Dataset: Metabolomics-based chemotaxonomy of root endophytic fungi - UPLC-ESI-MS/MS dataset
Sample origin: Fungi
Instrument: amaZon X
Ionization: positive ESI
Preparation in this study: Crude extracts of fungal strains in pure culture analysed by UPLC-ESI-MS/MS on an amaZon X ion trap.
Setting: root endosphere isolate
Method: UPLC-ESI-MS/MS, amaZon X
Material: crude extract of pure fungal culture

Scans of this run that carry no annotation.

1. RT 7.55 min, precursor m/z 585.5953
above 33% of base peak	525.2133
8-33%	568.1570,526.2878,369.1532,338.1466,220.1038
below 8%	567.1669,556.9024,554.6160,548.5272,541.2766,417.1530,389.3032,376.8968,373.9905,339.0411,335.2406,325.1797,277.2719,260.9391,249.2001,218.1152

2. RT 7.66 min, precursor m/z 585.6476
above 33% of base peak	569.0012,568.0737,567.1235,566.1395,554.9915,554.1624,551.0360,526.1868,525.2347,389.2653,369.1359,338.1326
8-33%	561.1155,542.1235,541.2245,540.1428,528.1042,462.8969,423.2805,362.1369,309.0109,260.8867

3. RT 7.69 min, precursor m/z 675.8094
above 33% of base peak	657.3198,631.3184
8-33%	658.3519,642.0737,632.3225,630.3511,629.3284,614.2001,613.3768,585.3118
below 8%	659.2902,648.2897,647.2787,643.1119,640.3690,639.2980,633.3167,615.1038,603.4238,586.3669,528.3170,500.3625

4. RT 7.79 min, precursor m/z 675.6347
above 33% of base peak	657.3482,631.3119
8-33%	658.2262,647.4148,642.0683,639.2964,632.3170,630.3686,629.3431,614.1061,613.2751,603.3318,586.3461,585.2780
below 8%	659.2441,656.1069,648.3966,644.0977,643.1972,633.2721,614.3714,534.3547

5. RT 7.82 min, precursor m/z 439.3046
above 33% of base peak	422.2046,421.1972,420.1737,419.1267,406.1032,395.1029,337.0938,274.0424
8-33%	407.1190,403.1807,394.1060,393.1722,392.1104,377.1398,367.2169,365.1328,341.9582,340.9981,309.1896,295.0849,266.2662,247.1183

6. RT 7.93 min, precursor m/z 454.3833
above 33% of base peak	438.1601,437.0865,436.1312,435.2188,419.1913,418.2077,406.0856,368.0487,335.0817,290.0954,267.0956
8-33%	437.2659,420.2065,408.1982,407.1644,393.1637,390.1163,388.1441,356.8624,352.1146,276.0602,268.1431

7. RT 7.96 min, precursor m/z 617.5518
above 33% of base peak	599.2579,598.1476,421.2448,322.1595
8-33%	601.0878,600.2857,600.0452,586.9670,586.0311,585.0048,584.0887,574.0586,573.0133,555.0467,532.2147,512.2628,422.2433,408.0762,323.2096,321.8447,307.1403,209.1329

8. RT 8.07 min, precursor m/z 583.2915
above 33% of base peak	565.1931,509.3311,327.0744
8-33%	567.1194,566.7765,566.2206,555.0500,547.1072,545.4565,538.8984,538.2716,537.0959,536.1953,525.2776,524.0703,520.1650,510.2840,469.1328,442.1283,351.1946,344.0646,328.0864

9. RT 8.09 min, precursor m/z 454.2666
above 33% of base peak	437.2211,436.2262,435.2970,419.1885
8-33%	441.8968,434.2840,417.4320,417.1454,409.2648,406.1797,393.1119,369.0552,368.0743,365.0472,325.1352,323.1007,296.1464,291.0343,290.0261,279.1774,223.0984,219.1093

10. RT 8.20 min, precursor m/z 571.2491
above 33% of base peak	556.0010
8-33%	556.9489,540.9404,539.9738,539.0146,512.0020,511.0112
below 8%	557.9457,542.0002,524.9690,523.9347,510.3133,495.9507

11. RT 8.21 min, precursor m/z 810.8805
above 33% of base peak	559.1671,558.1197,497.1629,496.1967
8-33%	792.3431,791.2263,775.2354,774.3750,642.9280,560.1107,541.1922,540.2101,522.2721,516.9030,512.3098,512.1364,495.1707,494.2205,482.2407,479.2094,466.2724,352.0876

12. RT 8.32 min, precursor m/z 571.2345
above 33% of base peak	556.0157,554.0175,553.0450
8-33%	556.9611,554.9907,541.0026,540.0286,538.9998,526.0432,525.0413,523.0850,522.0306,511.0522
below 8%	557.9801,541.9857,527.0295,524.0242,521.0287,512.0549,509.2057,496.9874,486.1188

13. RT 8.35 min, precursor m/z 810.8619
above 33% of base peak	793.1959,792.1699,791.2731,774.2119,746.1249
8-33%	801.5052,792.3931,778.1876,767.2173,765.3519,762.8065,743.1570,731.2803,722.9069,671.9595,643.1781,632.2705,577.0392,547.0844,450.0862,409.9127,256.0844

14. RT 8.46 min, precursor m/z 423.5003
above 33% of base peak	406.2286,405.2477,353.1492
8-33%	407.1888,404.3174,395.2560,375.2634,369.0888,354.2415,352.1639,336.0692,335.1728,334.1665,321.0987,311.1517,310.1642,299.0733,279.1483,277.1494,267.2183,223.2027,195.1487

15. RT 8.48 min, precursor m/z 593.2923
above 33% of base peak	577.2443,561.9859
8-33%	578.0117,576.2096,575.2373,573.9886,563.9977,563.0255,489.2403,339.1647
below 8%	578.9871,576.5295,574.2115,564.9595,561.0465,547.0284,543.9523,537.1562,535.2380,533.9094,533.0651,494.0940

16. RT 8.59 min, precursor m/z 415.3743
above 33% of base peak	119.0846
8-33%	397.1909,295.0626,277.0508,133.0592
below 8%	398.1067,396.2534,300.1082,296.0772,279.0376,259.0095,251.0686,247.0147,228.9638,214.1130,196.1192,182.0611,151.0532,127.0295,120.1179,117.0913,115.0882

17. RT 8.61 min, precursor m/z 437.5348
above 33% of base peak	303.0488
8-33%	420.0941,419.1738,418.1418,417.1935,407.0963,304.0304
below 8%	415.2888,409.2182,402.1276,401.2258,367.0692,363.2265,341.0132,337.1350,336.1179,323.1400,322.1795,283.0628,281.1205,273.1129,243.1050

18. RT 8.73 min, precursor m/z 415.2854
above 33% of base peak	119.1145
8-33%	398.1314,397.1707,295.0358,279.0778,277.0189,246.9827,133.0958,127.0396,120.0825
below 8%	396.1663,395.2162,382.1475,379.2260,378.0927,377.2368,366.0971,296.0590,286.0374,258.9992,255.1745,183.2072

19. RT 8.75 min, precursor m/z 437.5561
above 33% of base peak	421.2434,420.2729,419.2119,418.2813,408.3189,304.0531,303.0471,161.1005
8-33%	410.2979,402.2409,401.1800,393.2550,391.0712,377.2245,363.2299,361.0849,283.0950,265.1649,262.0841,243.0000,229.1289,228.1746

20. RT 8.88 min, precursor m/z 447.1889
above 33% of base peak	429.2917
8-33%	430.3122,427.2710,247.1609
below 8%	428.2655,411.2457,409.2104,401.3096,248.1191

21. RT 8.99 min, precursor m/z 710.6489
above 33% of base peak	647.2706,646.2747
8-33%	694.2897,693.1531,692.2504,691.3752,691.1414,674.3285,581.2824,537.2656
below 8%	708.3043,674.9349,666.2092,664.0938,649.1446,648.2064,582.1393,518.9614,449.2065,439.9960,438.1621,424.1808

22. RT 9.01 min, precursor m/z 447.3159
above 33% of base peak	429.2488,336.1276,218.1010
8-33%	430.3504,428.2678,427.2941,411.2132,248.1647,247.1667,236.1299,196.0691,168.1077
below 8%	429.4113,421.2500,412.3151,410.2690,409.2654,335.1926,327.3785,299.0847,264.0834,249.1679

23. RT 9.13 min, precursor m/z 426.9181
above 33% of base peak	409.2437,407.2321,245.1916,173.0995
8-33%	410.3034,408.3124,408.0840,391.2366,389.2362,314.1538,297.2391,283.1409,263.1609,246.2094,243.1926,231.2169,214.1324,196.0997,174.0816,147.0398
below 8%	245.9722,159.1415

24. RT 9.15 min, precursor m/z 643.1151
above 33% of base peak	626.1240,625.2401,624.9997,624.3246,624.0889,623.2032,612.0245,599.1451,596.1104,556.2076
8-33%	630.0177,627.0746,610.0745,606.3658,605.8943,605.1243,582.1913,578.1993,575.4160,555.1176,455.2520,215.0648

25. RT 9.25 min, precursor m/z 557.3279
above 33% of base peak	539.0200,526.0582,525.0497
8-33%	540.0316,527.0762
below 8%	541.0201,528.0867,514.0398,513.0135,511.0778

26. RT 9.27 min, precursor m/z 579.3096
above 33% of base peak	548.9764,547.9698
8-33%	549.9829,531.0032,480.2319,354.1350
below 8%	562.1152,560.9703,547.0231,532.0270,481.2998,367.1514,282.1036

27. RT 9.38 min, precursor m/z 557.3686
above 33% of base peak	539.0616,526.0482,525.0740
8-33%	540.0133,527.0475
below 8%	555.2327,541.0508,513.1077,511.0107,287.0212,273.0530

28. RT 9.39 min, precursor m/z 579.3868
above 33% of base peak	548.9769,548.0184
8-33%	549.9980,531.0120
below 8%	561.8763,561.2285,560.9896,547.0533,533.0093,532.0635,480.2354,354.1318

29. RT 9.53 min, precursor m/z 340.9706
above 33% of base peak	186.1984,155.1600
8-33%	156.1666
below 8%	327.1096,324.3300,323.2809,323.0745,322.2589,321.1097,308.9268,304.3036,303.0930,299.3035,296.2344,281.2095,279.2716,255.1024,247.1470,200.1084,183.1469

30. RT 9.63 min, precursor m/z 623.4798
above 33% of base peak	569.1786,551.2059,495.1856,477.2363,423.1766,369.1090
8-33%	570.2414,552.1916,478.2400,441.1332,424.1253,370.1436,351.0958
below 8%	605.2921,587.2648,553.2601,496.2736,442.2660,405.1377,295.1467,277.2274,223.0168

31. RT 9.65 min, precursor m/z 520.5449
above 33% of base peak	502.2932,184.0461
8-33%	503.2886,185.0379
below 8%	512.8036,502.9292,487.0020,477.2531,423.1592,404.3343,391.0843

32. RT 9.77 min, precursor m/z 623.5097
above 33% of base peak	605.1991,604.2073,569.1553,551.1083,495.2833,477.2061,423.1638,349.1466
8-33%	608.5517,607.1433,606.0295,604.5240,577.1672,576.1571,552.1918,547.3064,485.3348,468.8844,457.3870,425.1468,419.1576,381.2678

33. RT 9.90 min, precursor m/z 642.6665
above 33% of base peak	624.2943
8-33%	625.3966,625.2322,623.3756,599.2867,598.2809,543.2253,542.2673,203.0319,196.1769
below 8%	640.1099,627.3956,626.2702,585.2213,570.3625,529.2276,435.1345,424.1104,363.0610,333.0626,332.1418,214.1407

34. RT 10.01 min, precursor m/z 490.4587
above 33% of base peak	472.2888,454.3054
8-33%	473.2713,455.2802,436.3076
below 8%	474.2763,456.2463,437.3258,316.1677,298.1776,292.0991,256.0802,248.0724,230.1229

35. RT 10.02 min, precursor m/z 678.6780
above 33% of base peak	661.2914,660.3076
8-33%	620.2578,565.2495,352.1183
below 8%	662.3881,621.3298,579.2589,578.1788,567.2761,566.3000,551.3064,549.2626,547.2596,543.1345,467.2264,465.1550,370.1483,354.1890,353.0992,336.1605,334.1086

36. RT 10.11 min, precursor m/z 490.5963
above 33% of base peak	472.2893,454.3026
8-33%	473.2578,455.3351,436.2685
below 8%	474.2745,456.3127,437.3464,316.1214,298.1311,292.0742,274.0195,256.1423,230.0044

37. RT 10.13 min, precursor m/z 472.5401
above 33% of base peak	455.2659,454.2747
8-33%	316.1306
below 8%	456.2934,274.1003

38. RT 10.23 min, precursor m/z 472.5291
above 33% of base peak	455.2733,454.2676
8-33%	456.2806,316.1412
below 8%	440.3330,274.0820

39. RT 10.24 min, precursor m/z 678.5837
above 33% of base peak	661.3333,660.3079,620.2627
8-33%	662.2637,622.3109,621.2365
below 8%	659.2110,634.3306,592.2090,565.2982,563.3522,547.2811,535.1647,534.2182,507.1882,467.3405,467.1106,465.3488,465.0746,367.2126,336.2561

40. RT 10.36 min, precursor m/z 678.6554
above 33% of base peak	661.2617,660.3017,620.2904
8-33%	662.3337,621.2540,565.2590,459.1621
below 8%	659.4149,659.1183,648.2811,647.2330,646.1638,634.2137,622.2380,606.2664,566.1965,563.2529,551.2701,549.2970,507.2211,465.2169,336.1881

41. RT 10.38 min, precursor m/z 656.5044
above 33% of base peak	639.2680,638.2957
8-33%	640.3350,637.3257,637.0158,613.2946,612.2611,611.3804,610.1711,599.2452,598.1685,584.3011,556.3370,556.0317,543.2811,535.2094,509.2679,442.2071,427.2293,314.2828,214.1088,196.0888

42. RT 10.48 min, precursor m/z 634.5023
above 33% of base peak	549.2778,521.2482,421.2304,336.1587
8-33%	550.2523,522.2222,449.2531,422.2080,337.1663,308.1237,218.1115
below 8%	535.2200,523.1975,463.2108,450.2534,354.1503,338.1588,326.1548,322.1487,309.1540,236.0923,196.1438

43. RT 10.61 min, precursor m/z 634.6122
above 33% of base peak	549.2848,521.2330,421.1963,336.1425
8-33%	550.2609,522.2605,449.2264,422.1917,337.1624,308.0864
below 8%	616.5222,523.1496,453.2099,450.1407,439.2240,354.1625,335.3354,326.1024,236.1349,219.1054,218.0584

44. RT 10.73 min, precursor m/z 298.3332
above 33% of base peak	279.1698,270.2567,262.3068,254.1473
8-33%	280.1138,268.1464,255.9279,213.2720,170.2093
below 8%	185.0174,179.1120,173.1729

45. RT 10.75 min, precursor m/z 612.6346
above 33% of base peak	499.2498,214.1101,196.1414
8-33%	584.3744,500.2510,498.4142,427.2072,417.1344,399.2048,197.1064,186.1132
below 8%	596.3762,595.1233,594.0977,593.3363,585.2620,480.1486,451.0925,445.0050,409.3468,400.2235,215.0769

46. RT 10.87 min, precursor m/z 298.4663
above 33% of base peak	279.1661,268.4280,170.9739,111.1782
8-33%	279.3438

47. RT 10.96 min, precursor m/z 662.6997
above 33% of base peak	549.2319,449.2188,336.1194
8-33%	550.2330,354.1438,337.1418,218.0809
below 8%	551.1985,467.2815,450.2363,355.1785,236.0828,219.1011

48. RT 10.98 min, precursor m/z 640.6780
above 33% of base peak	527.2672,214.1146,196.1167
8-33%	612.3085,528.2589,427.2607,197.1347
below 8%	622.2381,613.3466,529.2227,445.2457,428.2993,314.1382,215.1276,186.0885

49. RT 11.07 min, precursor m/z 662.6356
above 33% of base peak	549.2751,336.1310
8-33%	550.2416,449.2106,337.1185,218.0692
below 8%	551.2332,467.2627,450.1982,354.1356,338.2292,236.1028

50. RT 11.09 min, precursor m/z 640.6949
above 33% of base peak	527.2679,214.1342,196.1034
8-33%	612.3092,528.2911,427.2519
below 8%	622.1125,613.2599,513.3698,428.2897,414.2247,409.2103,314.1312,215.1089,197.1726,186.0763

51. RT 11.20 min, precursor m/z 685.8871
above 33% of base peak	640.2900
8-33%	641.3203,196.0964
below 8%	642.2350,639.6544,527.2988,445.2030,427.2459,214.0400

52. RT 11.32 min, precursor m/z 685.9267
above 33% of base peak	640.3130
8-33%	641.2988,196.1032
below 8%	642.2678,612.3924,527.2487,427.2635,214.1364

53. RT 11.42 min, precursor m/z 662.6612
above 33% of base peak	549.2528,449.2439,336.1469
8-33%	550.2656,450.2108,354.1606,337.1681,218.1110
below 8%	562.2573,551.2789,467.2057,338.1755,236.0058

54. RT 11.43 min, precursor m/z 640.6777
above 33% of base peak	527.2646,214.1050,196.1261
8-33%	612.3418,528.3282,427.2408,197.1036
below 8%	613.2888,429.2684,428.1969,314.1196,215.1174,186.1407

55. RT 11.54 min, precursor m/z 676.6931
above 33% of base peak	563.2823,549.2566,350.1421,336.1592
8-33%	564.2634,550.3250,463.2352,449.2063,354.1786,351.1919,337.1006,218.0552
below 8%	565.2810,464.2217,450.1712,368.1701,236.1704,232.1073

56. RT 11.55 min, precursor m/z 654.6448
above 33% of base peak	214.1080,210.0948,196.1009
8-33%	627.3999,626.3668,542.2444,541.2758,527.2668,441.2552,427.2204,228.1566,197.1188
below 8%	528.3341,458.8334,442.0907,414.2261,359.3573,328.1379,314.1374,229.1253,215.1430,211.0710

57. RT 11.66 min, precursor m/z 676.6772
above 33% of base peak	563.2651,549.2595,350.1707,336.1591
8-33%	564.2801,550.2679,463.2307,449.2216,354.1338,337.1671,232.1067,218.0695
below 8%	565.2741,464.2071,368.1093,351.1522,338.2052,236.0952,219.0450

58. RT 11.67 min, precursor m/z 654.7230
above 33% of base peak	541.3122,214.1130,210.1257,196.0797
8-33%	626.3032,542.3082,528.2587,527.2765,441.2485,427.2527,228.1008,211.1028,197.1423
below 8%	459.1612,445.2085,442.3623,333.1474,328.2046,314.2581,229.0422,215.1179,200.1602

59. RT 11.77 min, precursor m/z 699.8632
above 33% of base peak	655.3009,654.3364
8-33%	210.1006
below 8%	656.3252,541.2786,441.2695,228.1696,214.1117,196.1294

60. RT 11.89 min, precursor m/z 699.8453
above 33% of base peak	654.3387
8-33%	655.2945,210.1259
below 8%	656.3361,626.3796,214.1128,211.1430,196.1152

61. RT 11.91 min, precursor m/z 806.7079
above 33% of base peak	645.2443,384.1494
8-33%	646.2149,546.2167,545.2097,385.1905,266.0913
below 8%	647.2357,563.1576,402.1426,283.9701,267.0952

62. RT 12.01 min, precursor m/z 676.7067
above 33% of base peak	563.2772,549.2637,350.1714,336.1788
8-33%	564.2634,550.2520,464.2757,463.2404,449.2318,354.1786,351.1560,337.1529,218.1166
below 8%	565.2524,481.2451,450.2298,368.2066,355.1979,338.2009,236.1055,232.1188

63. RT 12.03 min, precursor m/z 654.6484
above 33% of base peak	541.2692,214.0818,210.1407,196.1248
8-33%	626.2793,542.2832,528.2519,527.2379,441.2368,427.2730,228.1197,211.1312,197.0654
below 8%	636.3140,627.4430,458.8157,442.2070,428.2760,314.2257,215.1505,214.9225,200.1356
